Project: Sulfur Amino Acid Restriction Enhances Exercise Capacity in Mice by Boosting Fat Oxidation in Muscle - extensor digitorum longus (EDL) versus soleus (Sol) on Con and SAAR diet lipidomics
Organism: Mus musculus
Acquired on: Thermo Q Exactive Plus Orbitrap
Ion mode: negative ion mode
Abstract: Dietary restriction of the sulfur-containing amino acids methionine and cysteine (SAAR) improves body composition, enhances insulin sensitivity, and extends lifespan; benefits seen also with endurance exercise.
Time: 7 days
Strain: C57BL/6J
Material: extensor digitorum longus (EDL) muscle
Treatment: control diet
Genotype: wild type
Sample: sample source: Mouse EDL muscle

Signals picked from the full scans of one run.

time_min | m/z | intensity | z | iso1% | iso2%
18.29 | 200.950 | 1.1e5 | - | - | -
18.29 | 754.581 | 9.8e4 | - | - | -
18.29 | 821.608 | 9.3e4 | - | - | -
18.29 | 310.177 | 9.0e4 | - | - | -
18.29 | 766.614 | 8.6e4 | - | - | -
18.29 | 297.171 | 8.6e4 | - | - | -
18.29 | 736.221 | 8.5e4 | - | - | -
18.31 | 625.450 | 1.4e5 | - | - | -
18.31 | 993.791 | 1.1e5 | - | - | -
18.31 | 996.790 | 9.8e4 | - | - | -
18.31 | 750.701 | 8.7e4 | - | - | -
18.31 | 816.572 | 8.6e4 | - | - | -
18.33 | 826.426 | 4.6e5 | 1 | 39 | 43
18.33 | 959.792 | 1.7e5 | 1 | 72 | -
18.33 | 967.765 | 1.1e5 | - | - | -
18.33 | 749.616 | 9.2e4 | - | - | -
18.35 | 950.434 | 1.7e5 | - | - | -
18.38 | 976.790 | 4.2e5 | 1 | 58 | 19
18.38 | 995.788 | 1.6e5 | - | - | -
18.38 | 381.231 | 9.1e4 | - | - | -
18.38 | 244.976 | 8.6e4 | - | - | -
18.40 | 915.912 | 1.5e5 | 1 | 57 | -
18.40 | 979.762 | 1.4e5 | - | - | -
18.40 | 781.586 | 1.1e5 | - | - | -
18.40 | 905.702 | 1.1e5 | - | - | -
18.40 | 906.706 | 1.0e5 | - | - | -
18.40 | 327.254 | 9.2e4 | - | - | -
18.42 | 681.678 | 2.1e5 | - | - | -
18.45 | 796.739 | 1.5e5 | 1 | 42 | -
18.45 | 667.662 | 1.5e5 | 1 | 49 | -
18.45 | 932.722 | 1.4e5 | - | - | -
18.45 | 752.717 | 1.3e5 | - | - | -
18.47 | 931.717 | 1.1e5 | - | - | -
18.47 | 825.621 | 1.0e5 | - | - | -
18.47 | 653.645 | 8.6e4 | - | - | -
18.47 | 982.775 | 8.6e4 | - | - | -
18.49 | 989.922 | 1.5e5 | 1 | 61 | -
18.49 | 682.680 | 9.3e4 | - | - | -
18.52 | 590.286 | 1.4e5 | - | - | -
18.52 | 860.772 | 9.2e4 | - | - | -
18.52 | 301.145 | 9.1e4 | - | - | -
18.56 | 935.791 | 1.2e5 | - | - | -
18.56 | 764.714 | 1.2e5 | - | - | -
18.59 | 665.501 | 8.7e5 | 1 | 49 | 16
18.59 | 661.687 | 4.3e5 | - | - | -
18.61 | 639.465 | 2.7e5 | 1 | 56 | -
18.61 | 424.178 | 1.1e5 | - | - | -
18.61 | 934.786 | 9.7e4 | - | - | -
18.61 | 506.205 | 9.6e4 | - | - | -
18.63 | 396.146 | 1.7e5 | - | - | -
18.63 | 290.969 | 1.1e5 | - | - | -
18.63 | 863.693 | 9.7e4 | - | - | -
18.63 | 407.188 | 9.3e4 | - | - | -
18.66 | 885.902 | 3.5e5 | 1 | 60 | 24
18.66 | 810.757 | 2.1e5 | 1 | 48 | -
18.68 | 633.656 | 3.4e5 | 1 | 50 | -
18.68 | 888.543 | 2.7e5 | 1 | 60 | -
18.68 | 647.672 | 2.2e5 | 1 | 61 | -
18.70 | 766.730 | 2.3e5 | 1 | 47 | -
18.73 | 662.691 | 2.1e5 | - | - | -
18.73 | 777.619 | 1.2e5 | - | - | -
18.75 | 507.515 | 7.8e5 | 1 | 39 | -
18.75 | 725.564 | 4.8e5 | 1 | 42 | 18
18.75 | 760.309 | 1.3e5 | - | - | -
18.75 | 825.629 | 9.7e4 | - | - | -
18.75 | 742.996 | 9.1e4 | - | - | -
18.75 | 533.530 | 8.6e4 | - | - | -
18.77 | 758.961 | 1.7e5 | - | - | -
18.77 | 397.159 | 1.1e5 | - | - | -
18.80 | 854.458 | 3.5e5 | 1 | 37 | 39
18.80 | 683.596 | 2.2e5 | - | - | -
18.80 | 978.464 | 1.1e5 | - | - | -
18.80 | 791.636 | 8.9e4 | - | - | -
18.82 | 881.474 | 6.3e5 | 1 | 45 | 14
18.82 | 957.959 | 1.2e5 | 1 | 62 | -
18.82 | 323.190 | 1.2e5 | - | - | -
18.82 | 211.986 | 8.7e4 | - | - | -
18.84 | 862.788 | 4.8e5 | 1 | 44 | -
18.84 | 739.520 | 1.6e5 | - | - | -
18.84 | 709.709 | 1.5e5 | - | - | -
18.84 | 382.131 | 9.1e4 | - | - | -
18.84 | 255.364 | 9.0e4 | - | - | -
18.87 | 790.633 | 1.4e5 | - | - | -
18.87 | 497.167 | 1.3e5 | - | - | -
18.87 | 686.570 | 1.1e5 | - | - | -
18.87 | 766.614 | 9.0e4 | - | - | -
18.89 | 780.747 | 1.3e5 | - | - | -
18.89 | 824.773 | 9.2e4 | - | - | -
18.91 | 653.481 | 2.9e5 | 1 | 53 | -
18.91 | 833.643 | 1.9e5 | 1 | 67 | 44
18.91 | 729.677 | 9.8e4 | - | - | -
18.94 | 413.155 | 3.3e5 | 1 | 27 | -
18.94 | 490.302 | 2.0e5 | - | - | -
18.94 | 369.127 | 1.5e5 | - | - | -
18.94 | 285.098 | 8.4e4 | - | - | -
18.96 | 760.309 | 1.3e5 | - | - | -
18.96 | 888.804 | 1.1e5 | - | - | -
18.96 | 455.203 | 1.0e5 | - | - | -
18.96 | 738.700 | 1.0e5 | - | - | -
18.96 | 349.242 | 9.2e4 | - | - | -
18.96 | 727.530 | 9.1e4 | - | - | -
18.96 | 815.561 | 8.9e4 | - | - | -
18.98 | 312.172 | 7.0e5 | 1 | 10 | -
18.98 | 326.188 | 6.9e5 | 1 | 12 | -
18.98 | 340.203 | 5.2e5 | - | - | -
18.98 | 468.282 | 2.6e5 | 1 | 43 | -
18.98 | 723.724 | 2.0e5 | - | - | -
18.98 | 383.144 | 1.4e5 | - | - | -
18.98 | 864.802 | 1.1e5 | - | - | -
18.98 | 464.287 | 9.5e4 | - | - | -
19.01 | 933.675 | 2.5e5 | 1 | 71 | -
19.01 | 410.162 | 1.5e5 | - | - | -
19.01 | 665.355 | 8.8e4 | - | - | -
19.01 | 749.616 | 8.7e4 | - | - | -
19.03 | 859.658 | 6.5e5 | 1 | 60 | 43
19.03 | 675.704 | 2.8e5 | - | - | -
19.03 | 927.947 | 1.9e5 | 1 | 87 | -
19.03 | 337.206 | 1.3e5 | - | - | -
19.03 | 309.280 | 1.1e5 | - | - | -
19.03 | 838.788 | 9.4e4 | - | - | -
19.03 | 307.158 | 9.2e4 | - | - | -
19.03 | 454.209 | 9.0e4 | - | - | -
19.05 | 501.206 | 2.4e5 | 1 | 38 | -
19.05 | 463.284 | 2.2e5 | - | - | -
19.05 | 250.054 | 1.3e5 | - | - | -
19.05 | 724.727 | 9.6e4 | - | - | -
19.05 | 283.112 | 8.9e4 | - | - | -
19.05 | 438.177 | 8.9e4 | - | - | -
19.08 | 693.532 | 5.8e5 | 1 | 56 | 17
19.08 | 883.660 | 2.9e5 | 1 | 58 | -
19.08 | 794.761 | 1.6e5 | 1 | 61 | -
19.08 | 455.166 | 1.5e5 | - | - | -
19.08 | 353.343 | 1.0e5 | - | - | -
19.08 | 734.942 | 8.4e4 | - | - | -
19.10 | 676.707 | 1.6e5 | - | - | -
19.10 | 916.574 | 1.4e5 | - | - | -
19.10 | 313.192 | 1.2e5 | - | - | -
19.10 | 807.817 | 1.2e5 | - | - | -
19.10 | 341.223 | 1.1e5 | - | - | -
19.10 | 741.692 | 1.0e5 | - | - | -
19.10 | 723.594 | 1.0e5 | - | - | -
19.12 | 453.205 | 2.7e5 | - | - | -
19.12 | 489.250 | 1.1e5 | - | - | -
19.15 | 959.691 | 2.7e5 | 1 | 77 | -
19.15 | 689.719 | 2.0e5 | 1 | 53 | -
19.15 | 667.497 | 1.9e5 | 1 | 57 | -
19.15 | 983.692 | 1.2e5 | - | - | -
19.15 | 801.842 | 9.6e4 | - | - | -
19.15 | 382.171 | 9.3e4 | - | - | -
19.17 | 835.660 | 5.8e5 | 1 | 55 | 36
19.17 | 703.735 | 3.5e5 | - | - | -
19.17 | 987.788 | 1.2e5 | - | - | -
19.17 | 967.880 | 8.5e4 | - | - | -
19.19 | 989.758 | 1.3e5 | 1 | 74 | 67
19.22 | 535.546 | 4.7e5 | 1 | 35 | -
19.22 | 882.488 | 1.4e5 | - | - | -
19.22 | 485.272 | 9.8e4 | - | - | -
19.24 | 909.505 | 3.0e5 | 1 | 54 | -
19.24 | 717.750 | 2.8e5 | 1 | 59 | -
19.24 | 751.756 | 1.2e5 | - | - | -
19.24 | 936.739 | 1.1e5 | - | - | -
19.26 | 804.367 | 2.2e5 | 1 | 39 | 56
19.26 | 959.736 | 1.8e5 | 1 | 57 | -
19.29 | 598.517 | 1.4e5 | - | - | -
19.29 | 443.261 | 8.6e4 | - | - | -
19.31 | 704.738 | 1.9e5 | - | - | -
19.31 | 765.771 | 1.5e5 | 1 | 65 | -
19.31 | 885.720 | 1.3e5 | 1 | 72 | -
19.31 | 731.612 | 1.1e5 | - | - | -
19.31 | 703.593 | 8.6e4 | - | - | -
19.33 | 969.995 | 1.3e5 | 1 | 70 | -
19.33 | 717.574 | 1.1e5 | - | - | -
19.33 | 283.416 | 8.9e4 | - | - | -
19.35 | 797.382 | 1.2e5 | - | - | -
19.35 | 698.606 | 1.1e5 | - | - | -
19.38 | 961.707 | 7.2e5 | 1 | 69 | 46
19.38 | 563.578 | 2.8e5 | 1 | 43 | -
19.38 | 693.554 | 1.5e5 | 1 | 49 | -
19.38 | 985.752 | 1.5e5 | 1 | 66 | -
19.38 | 719.617 | 1.5e5 | - | - | -
19.38 | 988.724 | 1.4e5 | - | - | -
19.40 | 549.562 | 6.6e5 | 1 | 43 | -
19.40 | 911.736 | 4.8e5 | 1 | 61 | -
19.40 | 671.587 | 1.4e5 | - | - | -
19.40 | 659.551 | 1.3e5 | - | - | -
19.40 | 626.549 | 1.1e5 | - | - | -
19.40 | 683.595 | 9.5e4 | - | - | -
19.42 | 699.621 | 6.3e5 | 1 | 55 | -
19.42 | 989.803 | 1.9e5 | 1 | 69 | -
19.42 | 599.530 | 9.2e4 | - | - | -
19.45 | 495.442 | 1.2e5 | - | - | -
19.45 | 769.351 | 1.0e5 | - | - | -
19.45 | 242.997 | 9.3e4 | - | - | -
19.47 | 837.675 | 1.6e5 | 1 | 55 | -
19.47 | 935.735 | 1.5e5 | - | - | -
19.47 | 702.619 | 1.0e5 | - | - | -
19.49 | 940.725 | 5.9e5 | - | - | -
19.49 | 731.766 | 1.4e5 | - | - | -
19.49 | 571.498 | 1.1e5 | - | - | -
19.49 | 985.706 | 1.1e5 | - | - | -
19.49 | 209.990 | 9.2e4 | - | - | -
19.52 | 937.751 | 7.9e5 | 1 | 68 | 28
19.54 | 745.781 | 2.2e5 | 1 | 70 | -
19.54 | 220.147 | 8.6e4 | - | - | -
19.56 | 937.706 | 7.8e5 | 1 | 72 | -
19.56 | 759.797 | 1.5e5 | 1 | 62 | -
19.56 | 355.286 | 9.0e4 | - | - | -
19.59 | 961.752 | 3.6e5 | 1 | 71 | -
19.59 | 887.736 | 3.5e5 | 1 | 66 | -
19.59 | 578.597 | 1.5e5 | - | - | -
19.59 | 680.979 | 1.1e5 | - | - | -
19.59 | 286.000 | 9.2e4 | - | - | -
19.61 | 313.202 | 1.1e5 | - | - | -
19.63 | 934.565 | 5.5e5 | 1 | 51 | 18
19.63 | 733.629 | 4.7e5 | 1 | 51 | -
19.63 | 423.260 | 1.3e5 | - | - | -
19.63 | 437.276 | 1.2e5 | - | - | -
19.63 | 563.307 | 9.2e4 | - | - | -
19.63 | 292.025 | 9.2e4 | - | - | -
19.66 | 963.722 | 4.3e5 | 1 | 93 | -
19.66 | 987.767 | 2.9e5 | 1 | 79 | -
19.66 | 535.276 | 1.0e5 | - | - | -
19.66 | 937.537 | 1.0e5 | - | - | -
19.66 | 359.208 | 1.0e5 | - | - | -
19.68 | 517.266 | 9.7e4 | - | - | -
19.68 | 521.260 | 9.3e4 | - | - | -
19.70 | 250.145 | 1.3e5 | - | - | -
19.73 | 255.197 | 1.8e5 | - | - | -
19.73 | 507.281 | 1.3e5 | - | - | -
19.73 | 355.177 | 1.1e5 | - | - | -
19.73 | 241.083 | 9.2e4 | - | - | -
19.73 | 208.098 | 9.0e4 | - | - | -
19.73 | 333.192 | 8.7e4 | - | - | -
19.75 | 283.192 | 2.0e5 | - | - | -
19.75 | 235.134 | 1.2e5 | - | - | -
19.75 | 419.229 | 1.1e5 | - | - | -
19.75 | 489.235 | 1.1e5 | - | - | -
19.75 | 519.280 | 1.1e5 | - | - | -
19.75 | 225.150 | 1.0e5 | - | - | -
19.75 | 298.247 | 9.1e4 | - | - | -
19.75 | 281.140 | 8.9e4 | - | - | -
19.77 | 215.129 | 4.0e5 | - | - | -
19.77 | 271.192 | 1.6e5 | - | - | -
19.77 | 341.234 | 1.2e5 | - | - | -
19.77 | 447.260 | 1.0e5 | - | - | -
19.77 | 287.223 | 9.5e4 | - | - | -
19.77 | 503.287 | 9.0e4 | - | - | -
19.77 | 551.362 | 8.5e4 | - | - | -
19.80 | 942.741 | 5.0e5 | 1 | 72 | 24
19.80 | 201.113 | 4.2e5 | - | - | -
19.80 | 577.593 | 3.5e5 | - | - | -
19.80 | 207.031 | 1.2e5 | - | - | -
19.80 | 385.187 | 1.0e5 | - | - | -
19.80 | 250.153 | 8.9e4 | - | - | -
19.82 | 341.270 | 1.1e5 | - | - | -
19.82 | 371.244 | 8.9e4 | - | - | -
19.84 | 831.647 | 8.5e4 | - | - | -
19.87 | 591.609 | 1.5e5 | - | - | -
19.87 | 247.119 | 1.1e5 | - | - | -
19.89 | 939.722 | 6.0e5 | - | - | -
19.89 | 963.767 | 3.3e5 | 1 | 50 | -
19.89 | 340.212 | 9.5e4 | - | - | -
19.91 | 865.707 | 5.3e5 | 1 | 56 | 47
19.91 | 941.731 | 3.6e5 | - | - | -
19.91 | 966.741 | 3.4e5 | 1 | 55 | 34
19.91 | 965.737 | 3.1e5 | - | - | -
19.91 | 889.751 | 2.8e5 | 1 | 63 | -
19.91 | 257.176 | 2.0e5 | - | - | -
19.91 | 395.228 | 1.4e5 | - | - | -
19.91 | 227.165 | 1.3e5 | - | - | -
19.91 | 297.171 | 1.1e5 | - | - | -
19.91 | 383.281 | 9.8e4 | - | - | -
19.91 | 773.812 | 9.2e4 | - | - | -
19.94 | 989.782 | 2.3e5 | 1 | 78 | -
19.94 | 479.324 | 1.2e5 | - | - | -
19.94 | 465.235 | 1.2e5 | - | - | -
19.94 | 407.194 | 1.2e5 | - | - | -
19.94 | 371.172 | 1.1e5 | - | - | -
19.94 | 325.202 | 1.1e5 | - | - | -
19.94 | 475.219 | 9.3e4 | - | - | -
19.96 | 365.268 | 5.8e5 | 1 | 24 | -
19.96 | 299.187 | 2.6e5 | - | - | -
19.96 | 725.642 | 1.2e5 | - | - | -
19.96 | 493.266 | 1.2e5 | - | - | -
19.96 | 213.186 | 1.1e5 | - | - | -
19.96 | 329.234 | 1.1e5 | - | - | -
19.96 | 357.229 | 9.1e4 | - | - | -
19.98 | 249.150 | 5.5e5 | - | - | -
19.98 | 241.108 | 3.4e5 | - | - | -
19.98 | 345.156 | 2.5e5 | - | - | -
19.98 | 391.198 | 1.9e5 | - | - | -
19.98 | 228.161 | 1.7e5 | - | - | -
19.98 | 253.093 | 1.6e5 | - | - | -
19.98 | 965.781 | 1.5e5 | - | - | -
19.98 | 393.268 | 1.3e5 | - | - | -
19.98 | 363.252 | 1.2e5 | - | - | -
19.98 | 553.282 | 1.2e5 | - | - | -
19.98 | 371.208 | 1.2e5 | - | - | -
19.98 | 491.287 | 1.1e5 | - | - | -
19.98 | 339.291 | 1.1e5 | - | - | -
19.98 | 413.219 | 9.4e4 | - | - | -
19.98 | 255.105 | 9.3e4 | - | - | -
19.98 | 549.328 | 9.3e4 | - | - | -
19.98 | 393.214 | 9.3e4 | - | - | -
19.98 | 457.244 | 9.1e4 | - | - | -
19.98 | 476.338 | 9.0e4 | - | - | -
19.98 | 531.281 | 8.9e4 | - | - | -
19.98 | 435.260 | 8.9e4 | - | - | -
19.98 | 361.151 | 8.8e4 | - | - | -
19.98 | 261.135 | 8.6e4 | - | - | -
19.98 | 429.250 | 8.6e4 | - | - | -
19.98 | 399.203 | 8.5e4 | - | - | -
20.01 | 337.237 | 8.5e5 | 1 | 24 | -
20.01 | 431.337 | 6.2e5 | 1 | 27 | -
20.01 | 285.207 | 4.1e5 | - | - | -
20.01 | 341.109 | 4.1e5 | - | - | -
20.01 | 317.161 | 3.1e5 | - | - | -
20.01 | 373.187 | 2.2e5 | - | - | -
20.01 | 748.988 | 1.9e5 | 1 | 51 | -
20.01 | 359.172 | 1.8e5 | - | - | -
20.01 | 405.214 | 1.7e5 | - | - | -
20.01 | 275.150 | 1.7e5 | - | - | -
20.01 | 461.240 | 1.6e5 | - | - | -
20.01 | 430.341 | 1.5e5 | - | - | -
20.01 | 214.145 | 1.5e5 | - | - | -
20.01 | 445.209 | 1.3e5 | - | - | -
20.01 | 509.315 | 1.3e5 | - | - | -
20.01 | 477.270 | 1.3e5 | - | - | -
20.01 | 419.193 | 1.2e5 | - | - | -
20.01 | 401.219 | 1.1e5 | - | - | -
20.01 | 251.129 | 1.1e5 | - | - | -
20.01 | 451.256 | 1.1e5 | - | - | -
20.01 | 269.176 | 1.0e5 | - | - | -
20.01 | 523.277 | 9.8e4 | - | - | -
20.01 | 421.299 | 9.6e4 | - | - | -
20.01 | 323.151 | 9.1e4 | - | - | -
20.01 | 535.312 | 8.8e4 | - | - | -
20.01 | 361.187 | 8.7e4 | - | - | -
20.01 | 417.177 | 8.6e4 | - | - | -
20.01 | 315.254 | 8.5e4 | - | - | -
20.03 | 213.150 | 3.2e5 | - | - | -
20.03 | 217.108 | 2.2e5 | - | - | -
20.03 | 403.198 | 2.0e5 | - | - | -
20.03 | 449.293 | 1.8e5 | 1 | 41 | 78
20.03 | 347.171 | 1.8e5 | - | - | -
20.03 | 389.182 | 1.7e5 | - | - | -
20.03 | 375.203 | 1.6e5 | - | - | -
20.03 | 489.270 | 1.6e5 | - | - | -
20.03 | 415.234 | 1.5e5 | - | - | -
20.03 | 433.245 | 1.4e5 | - | - | -
20.03 | 389.219 | 1.3e5 | - | - | -
20.03 | 421.188 | 1.2e5 | - | - | -
20.03 | 467.250 | 1.2e5 | - | - | -
20.03 | 245.140 | 1.2e5 | - | - | -
20.03 | 317.197 | 1.1e5 | - | - | -
20.03 | 533.297 | 1.1e5 | - | - | -
20.03 | 487.254 | 1.1e5 | - | - | -
20.03 | 273.171 | 1.0e5 | - | - | -
20.03 | 491.340 | 9.5e4 | - | - | -
20.03 | 547.312 | 8.5e4 | - | - | -
20.03 | 381.338 | 8.5e4 | - | - | -
20.05 | 229.145 | 3.2e5 | - | - | -
20.05 | 329.161 | 3.1e5 | - | - | -
20.05 | 431.229 | 2.4e5 | - | - | -
20.05 | 357.192 | 2.1e5 | - | - | -
20.05 | 387.203 | 2.0e5 | - | - | -
20.05 | 447.224 | 1.9e5 | - | - | -
20.05 | 243.180 | 1.8e5 | - | - | -
20.05 | 449.240 | 1.6e5 | - | - | -
20.05 | 209.067 | 1.6e5 | - | - | -
20.05 | 475.255 | 1.5e5 | - | - | -
20.05 | 415.198 | 1.3e5 | - | - | -
20.05 | 241.181 | 1.3e5 | - | - | -
20.05 | 479.251 | 1.3e5 | - | - | -
20.05 | 405.287 | 1.3e5 | - | - | -
20.05 | 421.209 | 1.3e5 | - | - | -
20.05 | 433.208 | 1.3e5 | - | - | -
20.05 | 299.223 | 1.2e5 | - | - | -
20.05 | 463.256 | 1.2e5 | - | - | -
20.05 | 429.213 | 1.1e5 | - | - | -
20.05 | 443.229 | 1.1e5 | - | - | -
20.05 | 491.250 | 1.1e5 | - | - | -
20.05 | 459.261 | 1.1e5 | - | - | -
20.05 | 255.160 | 1.1e5 | - | - | -
20.05 | 459.224 | 1.0e5 | - | - | -
20.05 | 477.234 | 9.8e4 | - | - | -
20.05 | 339.145 | 9.5e4 | - | - | -
20.05 | 267.124 | 9.4e4 | - | - | -
20.05 | 475.291 | 9.1e4 | - | - | -
20.05 | 509.296 | 9.0e4 | - | - | -
20.05 | 431.318 | 8.9e4 | - | - | -
20.05 | 565.377 | 8.6e4 | - | - | -
20.08 | 761.660 | 5.2e5 | 1 | 60 | -
20.08 | 243.160 | 4.0e5 | - | - | -
20.08 | 213.113 | 1.6e5 | - | - | -
20.08 | 445.244 | 1.5e5 | - | - | -
20.08 | 505.266 | 1.3e5 | - | - | -
20.08 | 821.643 | 1.3e5 | - | - | -
20.08 | 234.158 | 1.2e5 | - | - | -
20.08 | 431.193 | 1.0e5 | - | - | -
